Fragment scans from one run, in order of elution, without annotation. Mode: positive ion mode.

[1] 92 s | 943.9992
132.991 = 58, 177.989 = 72, 427.250 = 57, 452.003 = 79, 487.725 = 51, 508.509 = 100, 533.696 = 58, 554.739 = 60, 557.118 = 57, 651.082 = 21, 656.181 = 51, 676.982 = 53, 682.711 = 81, 698.718 = 85, 699.223 = 34, 706.748 = 60, 709.725 = 62, 729.781 = 26, 734.262 = 30, 743.828 = 26, 747.312 = 66, 748.760 = 45, 865.024 = 45, 922.014 = 45

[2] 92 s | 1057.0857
111.887 = 8, 114.100 = 22, 125.052 = 10, 136.072 = 62, 136.098 = 20, 137.073 = 17, 426.847 = 13, 473.162 = 14, 473.864 = 17, 561.760 = 28, 581.628 = 17, 638.205 = 18, 646.205 = 25, 690.812 = 17, 699.755 = 18, 774.671 = 25, 789.259 = 13, 801.766 = 16, 810.514 = 13, 810.667 = 23, 812.692 = 21, 821.904 = 32, 859.635 = 10, 875.558 = 28, 880.784 = 13, 921.047 = 24, 943.050 = 21, 943.863 = 16, 943.992 = 100, 944.426 = 9, 944.981 = 29, 945.154 = 9, 945.405 = 15, 945.976 = 24, 946.035 = 18, 946.115 = 10

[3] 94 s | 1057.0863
106.883 = 3, 136.069 = 83, 136.091 = 54, 137.075 = 10, 140.070 = 24, 262.231 = 7, 351.234 = 12, 469.795 = 20, 553.768 = 21, 556.700 = 6, 624.815 = 9, 627.699 = 20, 651.589 = 18, 659.994 = 18, 753.385 = 13, 764.247 = 27, 803.097 = 24, 813.344 = 19, 852.716 = 14, 887.566 = 21, 900.587 = 13, 921.995 = 19, 943.098 = 10, 943.994 = 100, 944.061 = 27, 944.174 = 7, 944.999 = 41, 945.013 = 45, 953.850 = 13, 987.290 = 16, 995.927 = 14, 1021.949 = 14

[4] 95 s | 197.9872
116.926 = 48, 116.976 = 81, 120.957 = 100, 134.943 = 33, 138.951 = 74, 142.065 = 49, 144.081 = 48, 156.959 = 89, 158.974 = 46, 160.937 = 15, 174.985 = 34, 192.945 = 48, 193.001 = 53

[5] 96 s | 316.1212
48.014 = 42, 99.044 = 38, 100.043 = 39, 105.043 = 36, 105.073 = 50, 107.044 = 34, 114.006 = 35, 117.062 = 46, 126.006 = 35, 133.060 = 38, 152.946 = 46, 154.020 = 57, 156.014 = 31, 157.022 = 53, 157.107 = 11, 193.050 = 38, 197.082 = 44, 200.959 = 39, 210.084 = 51, 212.108 = 27, 216.033 = 25, 218.027 = 35, 223.103 = 27, 224.088 = 40, 225.033 = 28, 253.189 = 51, 260.052 = 100, 261.066 = 27, 262.053 = 36, 263.063 = 23, 267.140 = 30, 277.894 = 42, 285.070 = 28, 287.073 = 43, 301.094 = 39

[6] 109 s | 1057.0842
61.900 = 29, 114.098 = 28, 115.861 = 12, 130.963 = 29, 136.022 = 27, 136.045 = 20, 136.073 = 71, 136.105 = 11, 136.124 = 8, 140.065 = 22, 236.122 = 23, 531.491 = 28, 599.061 = 17, 606.832 = 28, 642.628 = 14, 655.864 = 8, 665.179 = 7, 764.731 = 10, 790.036 = 17, 799.316 = 17, 865.322 = 19, 880.016 = 10, 924.602 = 14, 939.294 = 5, 943.050 = 10, 943.992 = 100, 944.083 = 42, 944.994 = 53, 945.959 = 19, 946.678 = 8, 1007.689 = 5, 1021.968 = 14, 1039.907 = 16

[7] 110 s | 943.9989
141.982 = 12, 154.041 = 28, 161.127 = 9, 163.121 = 14, 179.912 = 4, 212.149 = 4, 376.837 = 22, 395.841 = 9, 413.162 = 8, 480.970 = 39, 540.713 = 20, 553.736 = 25, 589.145 = 31, 675.682 = 23, 677.961 = 17, 713.734 = 7, 750.165 = 15, 803.678 = 30, 821.596 = 28, 821.721 = 12, 828.611 = 19, 832.483 = 45, 844.627 = 14, 894.648 = 8, 913.530 = 28, 922.007 = 23, 926.473 = 26, 943.988 = 100

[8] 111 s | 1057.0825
136.072 = 63, 524.872 = 2, 560.293 = 15, 596.584 = 29, 672.762 = 10, 701.720 = 7, 725.722 = 2, 791.866 = 16, 810.395 = 15, 810.967 = 13, 897.383 = 8, 898.635 = 10, 903.271 = 19, 921.965 = 17, 926.964 = 11, 927.667 = 10, 939.947 = 14, 940.136 = 16, 943.991 = 100, 945.022 = 33, 945.331 = 11, 945.937 = 26, 945.984 = 17, 946.531 = 10, 946.800 = 6, 947.168 = 6, 948.877 = 11, 949.448 = 9, 958.195 = 9, 976.954 = 15, 977.178 = 10, 1013.960 = 12, 1039.926 = 10

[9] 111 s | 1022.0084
295.172 = 5, 560.454 = 18, 643.016 = 20, 713.766 = 11, 736.697 = 30, 739.621 = 36, 741.680 = 21, 762.674 = 40, 768.572 = 23, 824.599 = 25, 833.505 = 20, 915.685 = 32, 923.017 = 28, 930.075 = 22, 932.590 = 23, 943.765 = 14, 943.997 = 100, 944.120 = 17, 944.958 = 26, 945.043 = 18, 945.245 = 11, 948.528 = 11

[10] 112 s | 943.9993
231.126 = 26, 321.919 = 24, 429.746 = 19, 463.308 = 21, 481.026 = 16, 498.998 = 30, 507.499 = 20, 526.785 = 20, 553.455 = 3, 574.745 = 13, 629.611 = 8, 653.165 = 24, 679.283 = 7, 680.373 = 7, 684.636 = 26, 701.814 = 20, 709.640 = 28, 764.753 = 22, 781.878 = 22, 836.035 = 20, 898.748 = 7, 902.039 = 22, 934.518 = 10, 937.057 = 16, 944.004 = 100

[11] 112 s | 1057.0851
109.046 = 3, 136.074 = 66, 137.082 = 28, 139.091 = 18, 390.855 = 19, 460.980 = 21, 594.345 = 11, 676.733 = 17, 737.360 = 4, 750.591 = 9, 817.613 = 9, 826.876 = 13, 848.629 = 10, 913.674 = 16, 915.443 = 20, 923.247 = 10, 925.461 = 13, 935.071 = 6, 942.426 = 14, 943.999 = 100, 944.070 = 20, 944.162 = 10, 944.633 = 18, 944.979 = 35, 945.059 = 17, 945.716 = 8, 945.987 = 31, 947.596 = 6, 956.532 = 9, 1013.092 = 16

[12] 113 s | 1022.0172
189.045 = 9, 428.009 = 4, 511.052 = 18, 639.926 = 19, 676.717 = 31, 677.976 = 38, 771.726 = 43, 836.329 = 19, 867.536 = 23, 886.635 = 24, 921.989 = 11, 928.085 = 12, 943.989 = 100, 944.976 = 24, 945.998 = 24, 1001.953 = 23, 1009.477 = 34

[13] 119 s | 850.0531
89.940 = 73, 176.843 = 60, 176.984 = 43, 194.798 = 5, 249.897 = 59, 366.988 = 57, 367.946 = 11, 417.169 = 28, 543.958 = 34, 551.112 = 33, 563.951 = 22, 626.663 = 28, 629.557 = 25, 629.636 = 15, 658.247 = 46, 673.734 = 30, 675.961 = 27, 676.004 = 39, 701.119 = 34, 720.418 = 33, 729.196 = 30, 763.593 = 41, 793.644 = 27, 807.792 = 46, 808.004 = 100, 809.003 = 48

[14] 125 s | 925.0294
158.946 = 2, 175.986 = 5, 229.939 = 2, 232.924 = 3, 247.932 = 3, 248.919 = 5, 250.908 = 4, 308.950 = 2, 320.920 = 2, 321.922 = 3, 322.033 = 3, 341.928 = 2, 405.651 = 2, 426.086 = 2, 431.936 = 2, 433.943 = 6, 526.287 = 2, 542.965 = 3, 543.965 = 3, 545.940 = 2, 565.951 = 4, 587.070 = 3, 626.957 = 2, 646.964 = 2, 677.972 = 9, 678.955 = 6, 689.640 = 3, 748.852 = 2, 779.398 = 2, 789.992 = 11, 790.988 = 5, 922.008 = 100, 922.572 = 2, 923.011 = 38, 923.097 = 3, 925.016 = 3

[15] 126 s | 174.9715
106.986 = 61, 116.933 = 36, 138.943 = 41, 138.960 = 36, 156.967 = 100, 159.104 = 48, 170.049 = 28, 174.974 = 44

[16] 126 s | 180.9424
97.964 = 100, 104.939 = 38, 124.052 = 48, 152.064 = 42

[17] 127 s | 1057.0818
114.103 = 26, 136.071 = 72, 140.072 = 23, 346.854 = 17, 623.752 = 16, 652.225 = 16, 765.194 = 10, 769.037 = 27, 789.987 = 22, 831.031 = 13, 848.288 = 9, 848.444 = 13, 873.086 = 13, 907.626 = 16, 922.607 = 14, 923.962 = 14, 925.420 = 13, 943.996 = 100, 944.982 = 56, 945.063 = 9, 945.228 = 10, 945.796 = 20, 946.038 = 12, 951.621 = 13, 956.127 = 9, 995.928 = 12, 1037.432 = 23, 1047.927 = 15

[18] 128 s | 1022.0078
189.070 = 27, 291.253 = 5, 443.978 = 33, 453.168 = 11, 476.181 = 11, 480.120 = 15, 499.928 = 26, 614.180 = 13, 659.024 = 20, 696.684 = 37, 704.000 = 18, 790.971 = 30, 869.667 = 13, 889.667 = 37, 889.768 = 19, 894.429 = 17, 899.872 = 44, 943.983 = 100, 944.072 = 43, 944.959 = 20, 991.010 = 29

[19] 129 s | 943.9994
341.191 = 81, 353.895 = 79, 386.461 = 23, 480.482 = 100, 555.757 = 33, 591.651 = 69, 605.960 = 83, 617.752 = 65, 673.987 = 63, 685.424 = 65, 713.756 = 88, 721.017 = 37, 757.697 = 48, 774.960 = 83, 815.140 = 33, 889.982 = 33, 902.023 = 33, 930.356 = 40, 932.652 = 33

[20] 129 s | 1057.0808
107.972 = 23, 136.072 = 18, 138.021 = 9, 410.916 = 28, 431.937 = 12, 452.495 = 20, 459.785 = 13, 493.200 = 9, 512.899 = 21, 523.943 = 14, 578.000 = 13, 607.382 = 8, 611.795 = 7, 630.101 = 4, 699.660 = 13, 752.736 = 10, 783.822 = 17, 793.565 = 14, 890.968 = 7, 922.033 = 9, 927.026 = 15, 936.883 = 15, 943.991 = 100, 944.310 = 9, 944.979 = 38, 945.136 = 6, 947.015 = 12, 948.443 = 5, 995.956 = 14, 1022.911 = 11

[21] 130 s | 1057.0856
136.071 = 30, 137.071 = 22, 137.853 = 10, 157.862 = 26, 189.040 = 28, 280.142 = 22, 377.352 = 7, 385.179 = 14, 389.260 = 18, 588.359 = 3, 639.781 = 19, 672.825 = 21, 716.146 = 22, 776.701 = 19, 815.191 = 18, 835.013 = 20, 881.996 = 18, 883.924 = 17, 929.834 = 11, 932.148 = 12, 934.331 = 6, 943.332 = 7, 943.788 = 31, 944.000 = 100, 944.139 = 17, 944.988 = 45, 945.950 = 10, 946.024 = 14, 948.309 = 7, 949.259 = 4, 950.388 = 9, 954.780 = 12, 994.101 = 6, 1021.915 = 19, 1035.689 = 20, 1038.971 = 15

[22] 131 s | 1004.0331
575.682 = 28, 596.775 = 42, 597.767 = 38, 601.583 = 28, 715.720 = 24, 765.117 = 5, 830.624 = 28, 881.576 = 55, 893.923 = 32, 901.985 = 38, 944.006 = 100, 944.983 = 29, 945.983 = 38, 946.024 = 30, 972.866 = 28

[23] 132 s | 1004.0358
98.096 = 4, 154.100 = 42, 417.503 = 46, 479.884 = 24, 751.748 = 24, 752.917 = 19, 789.981 = 8, 810.884 = 16, 817.546 = 31, 829.655 = 31, 855.963 = 23, 943.987 = 100, 944.983 = 66

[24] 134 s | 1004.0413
221.074 = 38, 583.367 = 30, 638.638 = 29, 698.665 = 23, 744.811 = 39, 751.906 = 27, 943.912 = 39, 943.982 = 100, 944.944 = 34, 945.001 = 20, 945.980 = 37, 949.479 = 26

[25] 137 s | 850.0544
161.036 = 27, 221.960 = 29, 314.199 = 32, 359.021 = 26, 370.969 = 14, 441.821 = 29, 451.941 = 38, 476.906 = 8, 478.298 = 29, 482.985 = 33, 523.971 = 32, 530.524 = 31, 553.994 = 31, 563.942 = 35, 575.739 = 22, 576.174 = 32, 578.680 = 22, 675.994 = 32, 676.982 = 22, 677.588 = 9, 700.677 = 23, 792.170 = 25, 807.989 = 100, 808.999 = 38, 812.829 = 14

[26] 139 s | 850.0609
90.119 = 5, 161.028 = 50, 216.953 = 15, 359.935 = 33, 401.147 = 24, 413.268 = 46, 453.931 = 35, 472.816 = 29, 486.864 = 23, 522.782 = 25, 530.158 = 23, 544.948 = 35, 563.961 = 22, 563.999 = 36, 635.218 = 31, 641.721 = 26, 646.474 = 30, 657.247 = 40, 659.392 = 37, 675.968 = 40, 678.055 = 21, 701.578 = 37, 785.289 = 29, 807.956 = 37, 808.008 = 100, 808.958 = 34, 809.037 = 40, 810.017 = 20

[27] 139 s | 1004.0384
252.939 = 3, 336.943 = 3, 343.165 = 15, 446.473 = 37, 524.212 = 19, 545.719 = 18, 639.932 = 18, 655.733 = 22, 694.191 = 21, 731.057 = 33, 755.617 = 9, 812.619 = 26, 832.926 = 11, 902.005 = 18, 943.975 = 100, 944.983 = 11, 946.004 = 34

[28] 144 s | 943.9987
132.993 = 64, 421.865 = 37, 424.461 = 81, 492.316 = 47, 505.560 = 100, 526.767 = 63, 534.488 = 53, 536.704 = 29, 545.245 = 29, 572.363 = 29, 586.955 = 37, 602.927 = 50, 650.250 = 45, 665.647 = 6, 684.153 = 37, 696.679 = 22, 818.132 = 23, 893.560 = 53, 922.027 = 24, 924.676 = 45, 931.589 = 27

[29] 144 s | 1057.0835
133.985 = 24, 136.073 = 84, 137.078 = 23, 493.147 = 15, 525.530 = 23, 546.677 = 14, 598.025 = 17, 610.944 = 5, 748.091 = 24, 792.439 = 25, 801.643 = 17, 922.003 = 16, 931.601 = 10, 938.399 = 19, 943.540 = 16, 943.989 = 100, 944.280 = 17, 944.714 = 16, 945.008 = 75, 945.814 = 14, 945.981 = 19, 946.501 = 7, 948.848 = 15, 949.400 = 5, 949.529 = 8, 993.970 = 17, 998.713 = 11, 1034.985 = 21

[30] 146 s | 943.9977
164.901 = 19, 259.060 = 31, 406.827 = 22, 418.390 = 13, 442.487 = 30, 453.970 = 27, 489.714 = 11, 529.727 = 18, 536.713 = 5, 545.957 = 20, 607.947 = 23, 652.958 = 22, 669.613 = 29, 692.739 = 25, 834.496 = 16, 850.319 = 6, 904.051 = 19, 923.037 = 15, 943.989 = 100

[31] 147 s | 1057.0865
136.074 = 100, 137.076 = 16, 143.068 = 20, 342.910 = 21, 567.763 = 19, 639.826 = 18, 668.665 = 11, 686.618 = 23, 735.649 = 16, 790.020 = 16, 806.231 = 23, 820.599 = 11, 843.020 = 16, 844.112 = 18, 865.095 = 36, 922.383 = 3, 936.863 = 18, 937.698 = 18, 943.888 = 18, 943.996 = 45, 944.106 = 26, 944.996 = 53, 946.017 = 20, 946.066 = 11, 964.052 = 16, 995.928 = 9

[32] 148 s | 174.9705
106.996 = 32, 116.978 = 51, 120.938 = 53, 156.968 = 100, 168.857 = 6, 170.969 = 63

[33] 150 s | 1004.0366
90.034 = 35, 246.992 = 26, 428.831 = 33, 508.249 = 26, 522.491 = 11, 578.804 = 32, 704.734 = 24, 759.747 = 29, 771.600 = 26, 816.766 = 45, 857.897 = 25, 911.546 = 24, 941.651 = 14, 943.918 = 28, 944.006 = 100, 944.989 = 29, 945.056 = 7, 945.999 = 31

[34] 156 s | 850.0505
110.854 = 2, 276.973 = 11, 288.002 = 16, 432.988 = 15, 457.943 = 15, 470.940 = 5, 499.719 = 11, 563.881 = 18, 575.797 = 7, 579.801 = 14, 581.177 = 14, 601.159 = 14, 643.275 = 11, 674.706 = 20, 676.004 = 20, 760.670 = 14, 807.988 = 100, 810.374 = 7

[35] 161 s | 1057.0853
58.899 = 19, 136.027 = 14, 136.071 = 47, 137.069 = 7, 154.091 = 11, 455.357 = 7, 481.136 = 12, 500.030 = 16, 532.824 = 11, 536.386 = 12, 554.050 = 12, 583.036 = 19, 611.972 = 10, 641.504 = 9, 656.778 = 16, 677.967 = 9, 720.365 = 15, 775.658 = 10, 776.762 = 10, 787.745 = 21, 791.699 = 7, 805.124 = 23, 826.665 = 20, 873.045 = 11, 903.955 = 10, 925.971 = 14, 943.803 = 10, 943.985 = 100, 944.353 = 9, 944.971 = 9, 945.012 = 12, 945.982 = 11, 947.585 = 10, 960.570 = 10, 976.918 = 9, 1012.092 = 10

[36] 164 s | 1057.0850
96.987 = 11, 130.858 = 8, 132.106 = 14, 136.071 = 36, 137.955 = 7, 141.087 = 10, 266.945 = 10, 505.354 = 8, 537.940 = 10, 551.121 = 5, 602.994 = 7, 635.890 = 3, 645.684 = 9, 651.859 = 7, 671.730 = 10, 673.713 = 8, 678.018 = 7, 769.682 = 7, 812.698 = 6, 897.860 = 8, 903.768 = 10, 906.978 = 9, 938.270 = 8, 940.088 = 8, 943.851 = 13, 943.996 = 100, 944.999 = 30, 945.070 = 8, 945.989 = 5, 946.323 = 5, 946.623 = 7, 948.075 = 3, 948.541 = 5, 952.185 = 4, 965.591 = 7, 974.685 = 3

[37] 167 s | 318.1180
107.044 = 37, 108.076 = 37, 116.980 = 41, 117.021 = 15, 120.087 = 31, 121.069 = 34, 123.081 = 35, 126.009 = 37, 131.018 = 25, 135.113 = 29, 136.068 = 35, 140.931 = 33, 141.068 = 36, 156.014 = 37, 157.891 = 18, 158.057 = 39, 166.037 = 36, 180.077 = 27, 202.865 = 40, 216.986 = 35, 230.933 = 28, 260.055 = 100, 262.050 = 35, 263.910 = 26, 301.954 = 41, 302.065 = 36

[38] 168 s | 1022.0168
203.021 = 33, 246.098 = 33, 448.502 = 12, 458.748 = 37, 528.477 = 33, 566.691 = 33, 598.804 = 27, 618.806 = 23, 645.007 = 17, 646.722 = 16, 698.697 = 18, 700.624 = 21, 704.771 = 22, 717.014 = 25, 730.884 = 28, 753.288 = 48, 809.546 = 25, 838.703 = 36, 886.665 = 21, 943.944 = 13, 943.999 = 100, 944.058 = 33, 945.020 = 41, 946.005 = 20, 988.548 = 25, 1001.904 = 21

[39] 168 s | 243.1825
79.064 = 32, 80.101 = 25, 94.075 = 17, 95.083 = 19, 99.042 = 17, 100.039 = 15, 101.949 = 22, 102.090 = 100, 103.999 = 6, 106.910 = 24, 121.098 = 19, 123.115 = 29, 126.049 = 23, 128.104 = 22, 141.059 = 27, 141.115 = 18, 145.047 = 43, 146.052 = 15, 152.848 = 18, 158.944 = 16, 162.072 = 23, 162.969 = 20, 174.120 = 26, 184.178 = 26, 188.029 = 23, 194.189 = 30, 194.941 = 15, 202.061 = 13, 202.108 = 70, 202.905 = 15, 203.101 = 21, 208.934 = 8, 227.177 = 28, 231.087 = 21

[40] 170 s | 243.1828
95.099 = 12, 102.091 = 100, 103.099 = 14, 103.953 = 12, 105.066 = 17, 123.116 = 19, 126.058 = 18, 128.102 = 22, 146.122 = 21, 148.968 = 17, 184.162 = 19, 185.171 = 14, 186.922 = 11, 190.916 = 10

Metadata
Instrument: maXis
Sample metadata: extract: methanol; dose: 10 µM; run type: standard
Project: NIH Pharmacologically Active Library
Repository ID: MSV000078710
